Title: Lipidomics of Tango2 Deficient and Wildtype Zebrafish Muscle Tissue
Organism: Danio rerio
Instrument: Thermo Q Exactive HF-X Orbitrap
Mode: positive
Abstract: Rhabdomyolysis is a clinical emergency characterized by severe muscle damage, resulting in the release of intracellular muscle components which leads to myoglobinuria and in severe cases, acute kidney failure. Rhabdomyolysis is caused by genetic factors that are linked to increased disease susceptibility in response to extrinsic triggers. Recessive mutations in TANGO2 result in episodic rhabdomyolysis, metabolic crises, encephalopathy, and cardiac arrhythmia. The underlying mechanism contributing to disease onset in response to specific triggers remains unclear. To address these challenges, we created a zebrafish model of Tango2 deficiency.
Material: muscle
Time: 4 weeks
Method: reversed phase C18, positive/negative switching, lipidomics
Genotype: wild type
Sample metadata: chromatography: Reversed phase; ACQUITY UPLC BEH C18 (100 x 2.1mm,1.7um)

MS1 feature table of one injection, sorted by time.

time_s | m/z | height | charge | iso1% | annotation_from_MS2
69 | 475.3396 | 2.1e8 | 1 | 30 |
69 | 417.3364 | 1.7e8 | 1 | 31 |
69 | 399.3259 | 1.2e8 | 1 | 29 | C27H43O2+
69 | 577.2785 | 9.2e7 | 1 | 32 |
70 | 593.2525 | 9.2e7 | 1 | 31 |
82 | 425.1361 | 4.7e8 | 1 | 25 |
87 | 387.1802 | 2.4e8 | 1 | 25 |
109 | 516.3089 | 2.5e8 | 1 | 29 | LPC 18:4, C26H46NO7P [M+H]+
120 | 542.3243 | 3.2e8 | 1 | 31 | LPC 20:5, C28H48NO7P [M+H]+
125 | 518.3243 | 1.0e9 | 1 | 30 | LPC 18:3, C26H48NO7P [M+H]+
125 | 540.3063 | 8.1e7 | 1 | 29 |
136 | 544.3400 | 1.3e8 | - | - | LPC 20:4, C28H50NO7P [M+H]+
138 | 568.3399 | 4.6e8 | 1 | 35 | LPC 22:6, C30H50NO7P [M+H]+
142 | 494.3242 | 1.5e8 | 1 | 27 |
153 | 520.3400 | 5.2e8 | 1 | 30 | LPC 18:2, C26H50NO7P [M+H]+
189 | 496.3397 | 7.3e8 | 1 | 27 | LPC 16:0, C24H50NO7P [M+H]+
198 | 522.3555 | 8.9e8 | 1 | 30 | LPC 18:1, C26H52NO7P [M+H]+
207 | 637.3053 | 3.6e9 | 1 | 37 |
207 | 581.2426 | 5.4e8 | 1 | 32 |
207 | 654.3317 | 2.3e8 | 1 | 36 |
207 | 1290.6310 | 2.0e8 | 1 | 74 |
207 | 1273.6046 | 1.8e8 | 1 | 73 |
207 | 1295.5862 | 1.2e8 | 1 | 72 |
207 | 659.2870 | 1.2e8 | 1 | 40 |
207 | 697.3618 | 7.1e7 | 1 | 38 |
209 | 675.2608 | 6.3e7 | 1 | 38 |
210 | 529.3993 | 6.0e8 | 1 | 29 |
231 | 510.3560 | 9.0e7 | 1 | 29 |
241 | 621.3112 | 1.8e8 | 1 | 37 |
283 | 524.3715 | 2.6e8 | 1 | 30 | LPC 18:0, C26H54NO7P [M+H]+
284 | 780.3173 | 1.8e8 | 1 | 54 |
295 | 637.3060 | 7.8e7 | 1 | 35 |
377 | 722.3481 | 9.2e7 | 1 | 53 |
395 | 565.4042 | 1.2e9 | 1 | 43 |
395 | 363.2683 | 9.8e7 | 1 | 28 | C26H35O+
397 | 1034.4121 | 1.5e8 | 1 | 74 |
399 | 540.4263 | 2.0e8 | 1 | 33 | C31H58NO6+
405 | 368.4253 | 8.1e7 | 1 | 26 |
432 | 800.5235 | 1.2e8 | 1 | 52 | PC 38:9, C46H74NO8P [M+H]+
443 | 344.3498 | 5.0e8 | 1 | 23 |
443 | 681.6839 | 6.0e7 | 1 | 51 |
443 | 360.3235 | 5.9e7 | 1 | 24 |
445 | 338.3415 | 2.1e9 | 1 | 25 |
445 | 776.5226 | 8.4e8 | 1 | 49 | C44H74NO8P [M+H]+
445 | 675.6762 | 5.3e8 | 1 | 50 | C44H87N2O2+
445 | 321.3151 | 1.6e8 | 1 | 24 | C22H41O+
447 | 565.4039 | 2.1e8 | 1 | 44 |
449 | 976.4423 | 1.3e8 | 1 | 69 |
451 | 1288.5069 | 1.2e8 | 1 | 86 |
457 | 826.5388 | 3.6e8 | 1 | 53 | C48H77NO8P+
469 | 802.5387 | 1.8e9 | 1 | 52 | PC 38:8, C46H76NO8P [M+H]+
469 | 824.5202 | 7.8e7 | 1 | 52 | C46H76NO8P [M+Na]+
477 | 752.5224 | 2.8e8 | 1 | 44 | PC 34:5, C42H74NO8P [M+H]+
479 | 778.5383 | 3.9e9 | 1 | 49 | C44H76NO8P [M+H]+
479 | 800.5201 | 1.5e8 | 1 | 49 | C44H76NO8P [M+Na]+
479 | 1556.0700 | 1.3e8 | 1 | 100 |
480 | 852.5538 | 1.4e9 | 1 | 55 | PC 42:11, C50H78NO8P [M+H]+
484 | 760.4914 | 9.7e7 | 1 | 49 | C43H71NO8P+
487 | 832.5480 | 8.8e7 | 1 | 51 |
488 | 568.4570 | 1.2e8 | 1 | 37 | C33H62NO6+
491 | 1606.0856 | 5.9e7 | 1 | 100 |
494 | 828.5539 | 4.2e9 | 1 | 53 | PC 40:9, C48H78NO8P [M+H]+
494 | 850.5355 | 1.2e8 | 1 | 55 | C48H78NO8P [M+Na]+
494 | 1656.1011 | 8.9e7 | 1 | 115 |
494 | 740.5223 | 8.6e7 | 1 | 45 | C41H75NO8P+
494 | 736.4909 | 6.6e7 | 1 | 47 |
495 | 804.5539 | 9.3e8 | 1 | 50 | PC 38:7, C46H78NO8P [M+H]+
495 | 810.5073 | 2.6e8 | 1 | 53 | C47H73NO8P+
495 | 669.4876 | 9.9e7 | 1 | 50 |
495 | 726.5065 | 5.9e7 | 1 | 45 | PC 32:4, C40H72NO8P [M+H]+
496 | 808.5486 | 1.4e8 | 1 | 49 |
498 | 752.5225 | 2.7e8 | 1 | 47 | PC 34:5, C42H74NO8P [M+H]+
498 | 1230.5369 | 6.9e7 | 1 | 93 |
503 | 878.5698 | 4.7e9 | 1 | 58 | PC 44:12, C52H80NO8P [M+H]+
503 | 900.5514 | 1.3e8 | 1 | 54 |
504 | 728.5223 | 2.7e8 | 1 | 46 | PC 32:3, C40H74NO8P [M+H]+
504 | 1756.1331 | 9.3e7 | 1 | 111 |
507 | 786.5070 | 3.0e8 | 1 | 51 | PE 40:9, C45H72NO8P [M+H]+
507 | 645.4877 | 1.3e8 | 1 | 50 |
508 | 854.5697 | 1.3e9 | 1 | 56 | C50H81NO8P+
511 | 754.5384 | 1.7e9 | 1 | 47 |
511 | 858.5644 | 2.1e8 | 1 | 55 |
511 | 1608.1024 | 9.7e7 | 1 | 104 |
511 | 1558.0865 | 9.3e7 | 1 | 103 |
511 | 826.5359 | 8.8e7 | 1 | 51 |
512 | 804.5542 | 3.7e9 | 1 | 51 | C46H78NO8P [M+H]+
512 | 830.5695 | 5.1e8 | - | - |
512 | 832.5764 | 7.8e7 | - | - |
518 | 836.5228 | 1.8e9 | 1 | 55 | C49H75NO8P+
518 | 695.5034 | 6.9e8 | 1 | 51 |
518 | 1672.0391 | 1.9e8 | 1 | 109 |
519 | 1616.0696 | 1.0e8 | 1 | 105 |
522 | 780.5541 | 6.0e9 | 1 | 50 | PC 36:5, C44H78NO8P [M+H]+
522 | 1560.1012 | 3.8e8 | 1 | 93 |
523 | 812.5226 | 1.9e8 | 1 | 51 |
523 | 671.5034 | 8.1e7 | 1 | 48 |
524 | 880.5850 | 5.6e8 | 1 | 55 | PC 44:11, C52H82NO8P [M+H]+
524 | 802.5359 | 1.0e8 | 1 | 47 | C44H78NNaO8P+
526 | 762.5072 | 1.8e8 | 1 | 48 |
527 | 742.5384 | 3.6e8 | 1 | 47 | C41H76NO8P [M+H]+
